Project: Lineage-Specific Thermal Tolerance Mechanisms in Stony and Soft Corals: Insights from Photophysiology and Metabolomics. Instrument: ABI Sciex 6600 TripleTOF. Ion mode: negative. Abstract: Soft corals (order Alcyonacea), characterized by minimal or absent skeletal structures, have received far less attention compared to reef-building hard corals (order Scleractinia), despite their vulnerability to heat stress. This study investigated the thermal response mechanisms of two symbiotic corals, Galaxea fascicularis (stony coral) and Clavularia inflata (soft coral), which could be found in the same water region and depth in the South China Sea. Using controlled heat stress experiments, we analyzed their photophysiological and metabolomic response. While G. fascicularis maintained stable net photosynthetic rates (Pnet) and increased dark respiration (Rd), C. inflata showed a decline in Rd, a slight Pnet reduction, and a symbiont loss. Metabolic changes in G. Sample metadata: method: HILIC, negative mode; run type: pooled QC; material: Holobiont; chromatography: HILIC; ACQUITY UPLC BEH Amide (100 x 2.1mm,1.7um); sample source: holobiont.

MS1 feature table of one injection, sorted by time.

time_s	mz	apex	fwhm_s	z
133	955.541	2.0e4	6	1
133	558.398	4.0e3	6	-
133	251.102	3.9e3	29	-
133	237.049	2.9e3	5	-
133	970.570	2.6e3	6	-
133	583.393	2.4e3	3	-
133	311.044	2.3e4	12	1
133	993.539	1.7e4	4	-
133	543.278	1.4e4	11	1
133	995.540	1.2e4	6	1
133	144.012	1.2e4	7	-
133	968.716	1.1e4	5	1
133	862.549	4.7e3	3	-
133	199.169	2.7e3	34	-
133	1003.559	2.7e3	5	-
134	933.578	2.5e4	3	1
134	997.554	2.5e4	9	1
134	174.040	1.7e4	15	-
134	907.560	6.5e3	4	-
134	556.376	6.4e3	4	-
134	199.060	4.5e3	17	-
134	920.643	4.2e3	10	-
134	916.591	3.7e3	3	1
134	127.998	2.9e3	7	-
134	918.609	2.9e3	6	-
134	517.131	2.2e3	7	-
134	230.139	2.1e3	4	-
135	141.055	7.7e3	9	-
135	908.594	7.5e3	10	-
135	934.563	6.2e3	5	-
135	848.580	4.5e3	9	1
135	143.107	3.1e3	36	-
135	553.517	2.9e3	7	-
135	938.669	2.7e3	9	-
135	399.195	2.1e3	6	-
135	309.133	3.4e4	22	1
135	171.102	3.3e4	18	1
135	878.622	3.2e4	5	1
135	774.540	1.5e4	5	1
135	904.591	1.1e4	5	1
135	532.383	9.4e3	6	1
135	876.609	5.8e3	5	-
135	806.587	5.8e3	3	-
135	765.550	5.6e3	8	-
135	924.657	5.2e3	3	-
135	977.583	4.6e3	5	1
135	772.524	4.6e3	4	-
135	388.089	2.9e3	14	-
135	922.651	2.4e3	7	-
135	353.100	2.2e3	5	-
136	882.653	4.1e4	6	1
136	776.559	3.1e4	6	1
136	880.635	2.8e4	6	1
136	892.603	2.4e4	5	1
136	894.617	1.9e4	5	1
136	939.603	1.2e4	5	1
136	921.556	1.1e4	18	1
136	822.566	1.1e4	7	1
136	536.305	6.4e3	8	-
136	885.635	5.8e3	5	1
136	748.151	5.1e3	5	-
136	938.593	5.0e3	3	-
136	890.587	4.5e3	9	1
136	928.583	4.0e3	4	-
136	1134.659	3.5e3	3	-
136	758.495	3.5e3	4	-
136	231.086	3.0e3	9	-
137	736.526	4.3e4	4	1
137	896.635	3.9e4	5	1
137	823.566	5.8e3	7	-
137	210.040	5.5e3	28	-
137	899.615	5.5e3	6	-
137	1106.635	5.4e3	5	1
137	709.514	5.3e3	8	1
137	925.569	3.6e3	6	-
137	610.332	3.2e3	3	-
137	970.524	2.8e3	5	-
137	785.515	2.5e3	5	-
137	398.194	2.5e3	21	-
137	746.141	2.4e3	4	-
137	267.097	2.3e3	12	-
137	313.103	2.2e3	12	-
137	642.504	2.2e3	6	-
137	780.585	3.9e4	8	1
137	911.574	2.8e4	5	1
137	734.511	1.3e4	3	1
137	949.554	1.1e4	3	1
137	720.209	1.1e4	3	1
137	790.537	1.1e4	4	-
137	818.570	9.4e3	4	-
137	159.029	9.3e3	12	-
137	696.503	8.6e3	3	-
137	707.499	6.7e3	8	1
137	138.055	5.7e3	31	-
137	900.585	4.5e3	4	-
137	508.300	4.2e3	5	-
137	968.613	2.6e3	5	-
138	909.562	1.2e4	7	1
138	767.529	8.3e3	10	1
138	902.573	4.5e3	3	-
138	927.577	4.5e3	5	-
138	730.465	4.3e3	4	-
138	942.602	2.8e3	8	-
138	863.581	2.8e3	5	-
138	718.204	2.5e3	3	-
139	619.371	2.6e4	5	-
139	788.522	1.5e4	5	1
139	809.578	1.1e4	7	-
139	871.596	9.2e3	7	-
139	765.530	8.2e3	5	-
139	681.483	6.4e3	6	1
139	823.958	5.1e3	5	-
139	114.019	3.4e3	8	-
139	682.485	2.5e3	5	-
139	705.484	2.5e3	7	-
139	821.950	2.4e3	3	-
139	841.580	3.3e4	4	-
139	794.567	3.1e4	5	1
139	839.568	2.6e4	3	-
139	810.565	2.0e4	6	1
139	782.534	1.2e4	5	1
139	926.642	6.4e3	7	-
139	694.475	3.3e3	3	-
139	679.468	2.8e3	5	-
139	512.133	2.6e3	10	-
140	842.586	3.8e4	6	1
140	836.570	7.7e3	8	-
140	762.515	3.8e3	7	-
140	683.555	3.7e3	3	-
140	112.040	3.6e3	31	-
140	267.099	2.8e3	8	-
140	521.285	1.3e4	11	1
140	160.043	5.4e3	6	-
140	785.552	5.1e3	6	-
140	607.367	4.0e3	9	-
140	742.526	3.1e3	4	-
140	479.277	3.0e3	16	-
140	698.513	2.8e3	6	-
140	763.503	2.6e3	3	-
140	419.112	2.1e3	6	-
141	527.252	2.6e4	8	1
141	658.498	2.3e4	16	1
141	353.232	2.2e4	23	1
141	754.502	1.6e4	3	1
141	766.536	1.4e4	7	-
141	605.354	1.0e4	12	-
141	740.517	8.0e3	3	1
141	739.510	6.8e3	7	-
141	835.590	6.2e3	6	-
141	728.555	6.0e3	3	-
141	671.510	5.5e3	17	-
141	641.500	5.2e3	13	-
141	872.624	4.8e3	6	-
141	730.571	3.7e3	5	-
141	756.581	3.5e3	7	-
141	507.269	3.0e3	15	-
141	700.520	2.4e3	3	-
141	683.500	2.3e3	3	-
141	603.342	2.3e3	5	-
142	806.588	3.2e4	4	1
142	613.227	2.0e4	5	1
142	821.573	7.8e3	5	-
142	886.618	5.7e3	7	-
142	884.607	5.0e3	5	-
142	187.054	4.5e3	7	-
142	655.518	4.5e3	4	-
142	673.492	3.6e3	15	-
142	744.546	3.5e3	3	-
142	737.493	3.5e3	3	-
142	669.493	3.3e3	6	-
142	873.596	3.1e3	5	-
142	307.103	2.8e3	6	-
142	900.604	2.1e3	6	-
142	788.538	9.6e3	4	1
142	702.456	6.3e3	7	1
142	245.091	4.5e3	11	-
142	604.260	4.3e3	5	-
142	580.356	2.5e3	4	-
142	887.604	2.3e3	5	-
143	776.577	4.1e4	5	1
143	793.552	1.2e4	5	-
143	559.299	9.0e3	16	1
143	494.319	8.1e3	3	-
143	542.267	4.4e3	5	-
143	716.516	4.1e3	2	-
143	366.129	2.7e3	13	-
144	582.374	1.4e4	9	1
144	784.548	1.1e4	8	-
144	244.081	1.1e4	10	-
144	578.337	6.2e3	6	1
144	245.044	6.0e3	6	-
144	251.052	4.2e3	7	-
144	609.184	3.2e3	7	-
144	358.123	3.1e3	4	-
144	60.017	2.8e3	40	-
144	606.273	2.6e3	3	-
144	197.029	2.5e3	9	-
144	384.087	2.5e3	4	-
144	623.359	2.4e3	6	-
144	183.003	2.2e3	8	-
